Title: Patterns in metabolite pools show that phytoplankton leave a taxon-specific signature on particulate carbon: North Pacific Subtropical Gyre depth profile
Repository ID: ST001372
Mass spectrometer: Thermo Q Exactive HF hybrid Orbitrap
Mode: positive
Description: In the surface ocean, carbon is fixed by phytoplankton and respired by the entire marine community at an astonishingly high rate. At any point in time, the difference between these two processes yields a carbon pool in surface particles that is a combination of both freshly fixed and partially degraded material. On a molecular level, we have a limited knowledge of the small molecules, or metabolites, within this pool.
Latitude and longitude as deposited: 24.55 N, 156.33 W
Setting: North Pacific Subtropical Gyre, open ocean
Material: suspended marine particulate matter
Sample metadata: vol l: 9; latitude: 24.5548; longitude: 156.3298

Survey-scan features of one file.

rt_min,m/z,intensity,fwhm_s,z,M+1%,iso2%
1.74,109.029,4.0e5,2,-,-,-
1.74,123.056,3.5e5,4,-,-,-
1.74,113.024,3.0e5,1,-,-,-
1.74,129.055,2.1e5,1,-,-,-
1.74,115.039,1.7e5,2,-,-,-
1.74,145.050,1.7e5,2,-,-,-
1.74,120.981,7.5e4,15,-,-,-
1.74,245.136,5.7e4,5,-,-,-
1.74,120.056,4.3e4,9,-,-,-
1.74,153.066,4.0e4,5,-,-,-
1.75,294.000,4.1e4,11,-,-,-
1.75,202.082,4.0e4,4,-,-,-
1.77,218.139,5.4e4,3,-,-,-
1.77,222.697,4.5e4,20,-,-,-
1.77,110.522,1.6e5,2,-,-,-
1.78,215.125,2.9e5,6,-,-,-
1.79,157.086,1.3e5,8,-,-,-
1.79,175.097,1.2e5,3,-,-,-
1.79,159.102,6.6e4,4,-,-,-
1.79,93.070,4.2e4,2,-,-,-
1.79,144.138,4.1e4,10,-,-,-
1.79,199.133,4.0e4,5,-,-,-
1.80,114.074,1.3e5,5,-,-,-
1.80,109.029,6.2e5,1,-,-,-
1.80,115.039,6.0e5,1,-,-,-
1.80,129.055,5.4e5,1,-,-,-
1.80,145.050,5.4e5,1,-,-,-
1.80,113.024,5.2e5,1,-,-,-
1.80,123.056,5.2e5,3,-,-,-
1.80,99.045,4.9e5,2,-,-,-
1.80,193.144,2.1e5,2,-,-,-
1.80,126.055,1.6e5,1,-,-,-
1.80,134.064,1.5e5,7,-,-,-
1.80,139.076,1.4e5,32,-,-,-
1.80,155.107,1.3e5,159,-,-,-
1.80,97.029,1.2e5,2,-,-,-
1.80,153.091,1.2e5,160,-,-,-
1.80,157.086,1.1e5,3,-,-,-
1.80,171.102,1.0e5,5,-,-,-
1.80,129.091,8.6e4,120,-,-,-
1.80,240.181,8.5e4,3,-,-,-
1.80,230.065,6.8e4,7,-,-,-
1.80,223.118,6.7e4,5,-,-,-
1.80,239.149,6.3e4,10,-,-,-
1.80,171.044,5.9e4,7,-,-,-
1.80,173.117,5.9e4,8,-,-,-
1.80,138.055,5.3e4,10,-,-,-
1.80,238.201,5.2e4,5,-,-,-
1.80,141.077,4.9e4,17,-,-,-
1.80,183.945,4.6e4,14,-,-,-
1.80,154.086,4.6e4,2,-,-,-
1.80,213.078,4.5e4,2,-,-,-
1.80,165.091,4.5e4,10,-,-,-
1.80,201.073,4.4e4,8,-,-,-
1.80,151.112,4.2e4,7,-,-,-
1.80,121.101,4.0e4,6,-,-,-
1.80,129.979,3.9e4,2,-,-,-
1.82,141.047,2.8e5,4,-,-,-
1.82,129.055,1.2e5,1,-,-,-
1.82,130.159,1.3e5,3,-,-,-
1.84,216.095,1.8e5,12,-,-,-
1.84,131.534,3.9e4,3,-,-,-
1.84,110.522,1.8e5,3,-,-,-
1.85,246.170,4.4e5,3,1,14,-
1.85,123.055,2.9e5,2,-,-,-
1.85,334.685,4.2e4,3,-,-,-
1.86,111.044,3.7e5,1,-,-,-
1.86,127.050,1.7e5,3,-,-,-
1.86,129.055,1.0e5,2,-,-,-
1.86,190.050,4.7e4,6,-,-,-
1.86,239.149,4.4e4,3,-,-,-
1.86,157.086,8.2e4,3,-,-,-
1.86,183.989,7.1e4,8,-,-,-
1.87,259.100,1.1e5,4,-,-,-
1.87,99.513,3.9e4,3,-,-,-
1.87,151.098,4.3e4,12,-,-,-
1.87,202.082,3.9e4,5,-,-,-
1.88,123.055,1.7e5,2,-,-,-
1.88,171.102,6.4e4,4,-,-,-
1.88,278.160,4.0e4,2,-,-,-
1.88,167.034,1.3e5,6,-,-,-
1.88,147.540,5.9e4,5,-,-,-
1.88,271.057,5.0e4,5,-,-,-
1.88,126.006,4.2e4,5,-,-,-
1.88,117.074,4.1e4,23,-,-,-
1.89,127.050,1.4e5,1,-,-,-
1.89,385.111,5.2e4,3,-,-,-
1.89,276.036,4.0e4,4,-,-,-
1.90,210.998,1.2e5,6,-,-,-
1.90,150.027,8.9e4,8,-,-,-
1.90,183.988,6.8e4,2,-,-,-
1.90,214.064,6.8e4,15,-,-,-
1.91,181.086,4.0e4,3,-,-,-
1.91,157.086,7.1e4,2,-,-,-
1.91,195.102,4.0e4,2,-,-,-
1.92,111.541,4.0e4,6,-,-,-
1.92,191.090,4.2e5,3,1,10,-
1.92,325.140,7.4e4,4,-,-,-
1.92,218.139,4.6e4,2,-,-,-
1.93,110.522,1.6e5,2,-,-,-
1.93,259.116,1.2e5,3,-,-,-
1.93,209.120,7.2e4,3,-,-,-
1.93,275.147,5.5e4,2,-,-,-
1.93,249.061,4.8e4,3,-,-,-
1.93,178.109,3.9e4,4,-,-,-
1.93,227.079,7.9e4,3,-,-,-
1.93,144.081,6.7e4,3,-,-,-
1.93,130.065,6.4e4,4,-,-,-
1.93,159.092,6.4e4,3,-,-,-
1.93,221.092,4.2e4,2,-,-,-
1.94,146.060,1.3e5,3,-,-,-
1.94,157.086,1.1e5,3,-,-,-
1.94,183.989,8.2e4,7,-,-,-
1.94,159.113,7.3e4,133,-,-,-
1.94,175.097,5.1e4,5,-,-,-
1.94,173.117,4.6e4,2,-,-,-
1.94,129.128,4.4e4,30,-,-,-
1.94,203.082,4.3e4,2,-,-,-
1.94,129.979,4.2e4,12,-,-,-
1.94,171.088,4.2e4,20,-,-,-
1.94,199.133,4.1e4,7,-,-,-
1.95,132.081,4.5e4,3,-,-,-
1.95,227.176,5.7e4,3,-,-,-
1.97,171.101,5.8e4,3,-,-,-
1.97,141.984,3.9e4,10,-,-,-
1.98,111.045,5.3e5,2,-,-,-
1.98,109.029,2.6e5,1,-,-,-
1.98,129.055,1.8e5,1,-,-,-
1.98,145.050,1.6e5,1,-,-,-
1.98,115.039,1.5e5,1,-,-,-
1.98,157.086,7.8e4,1,-,-,-
1.98,97.029,5.6e4,3,-,-,-
1.98,141.102,4.9e4,135,-,-,-
1.98,269.211,4.4e4,11,-,-,-
1.98,211.097,3.9e4,3,-,-,-
1.99,173.081,6.5e4,5,-,-,-
2.00,124.042,5.1e5,2,-,-,-
2.00,246.170,1.6e5,4,-,-,-
2.01,216.096,1.8e5,12,-,-,-
2.01,180.575,1.1e5,12,-,-,-
2.01,343.714,6.5e4,3,-,-,-
2.01,259.115,5.0e4,3,-,-,-
2.01,210.019,4.1e4,11,-,-,-
2.02,110.522,1.7e5,5,-,-,-
2.03,193.013,5.6e4,3,-,-,-
2.03,129.055,4.6e4,3,-,-,-
2.03,222.879,4.1e4,1,-,-,-
2.03,135.081,4.1e4,8,-,-,-
2.04,131.118,5.8e4,130,-,-,-
2.04,206.140,4.7e4,34,-,-,-
2.04,125.108,4.4e4,8,-,-,-
2.06,151.092,4.1e4,9,-,-,-
2.06,183.988,7.2e4,4,-,-,-
2.06,171.102,6.4e4,7,-,-,-
2.06,159.560,4.3e4,8,-,-,-
2.06,195.138,4.1e4,13,-,-,-
2.07,130.159,8.7e4,4,-,-,-
2.07,168.096,7.1e4,4,-,-,-
2.07,107.086,5.7e4,139,-,-,-
2.07,180.575,8.4e4,21,-,-,-
2.08,216.095,1.6e5,13,-,-,-
2.08,199.096,1.4e5,3,-,-,-
2.08,194.140,1.4e5,3,-,-,-
2.08,222.171,1.4e5,3,-,-,-
2.08,150.085,7.4e4,5,-,-,-
2.08,167.034,6.7e4,3,-,-,-
2.08,129.055,6.6e5,2,-,-,-
2.08,145.050,5.2e5,1,-,-,-
2.08,115.039,4.4e5,1,-,-,-
2.08,113.024,3.6e5,1,-,-,-
2.08,99.045,3.3e5,1,-,-,-
2.08,177.114,2.5e5,3,-,-,-
2.08,110.522,1.9e5,2,-,-,-
2.08,126.055,1.6e5,1,-,-,-
2.08,356.228,1.3e5,4,-,-,-
2.08,136.087,1.2e5,31,-,-,-
2.08,157.086,9.8e4,5,-,-,-
2.08,196.126,8.0e4,2,-,-,-
2.08,248.051,7.3e4,136,-,-,-
2.08,153.055,6.2e4,5,-,-,-
2.08,210.998,5.7e4,3,-,-,-
2.08,123.081,5.6e4,91,-,-,-
2.08,185.081,4.8e4,12,-,-,-
2.08,230.065,4.5e4,10,-,-,-
2.08,122.060,4.3e4,12,-,-,-
2.08,197.117,4.2e4,11,-,-,-
2.08,173.117,3.9e4,4,-,-,-
2.09,327.202,2.3e5,3,-,-,-
2.09,333.152,5.5e5,4,1,14,-
2.09,344.228,4.3e5,4,1,15,-
2.09,349.184,4.0e5,3,1,15,-
2.09,317.121,2.6e5,4,-,-,-
2.09,328.197,1.8e5,4,-,-,-
2.09,372.260,1.8e5,3,-,-,-
2.09,202.082,3.9e4,9,-,-,-
2.09,118.062,3.9e4,6,-,-,-
2.10,340.197,9.8e4,3,-,-,-
2.10,312.166,5.4e4,4,-,-,-
2.11,110.522,1.6e5,3,-,-,-
2.11,311.170,9.3e4,3,-,-,-
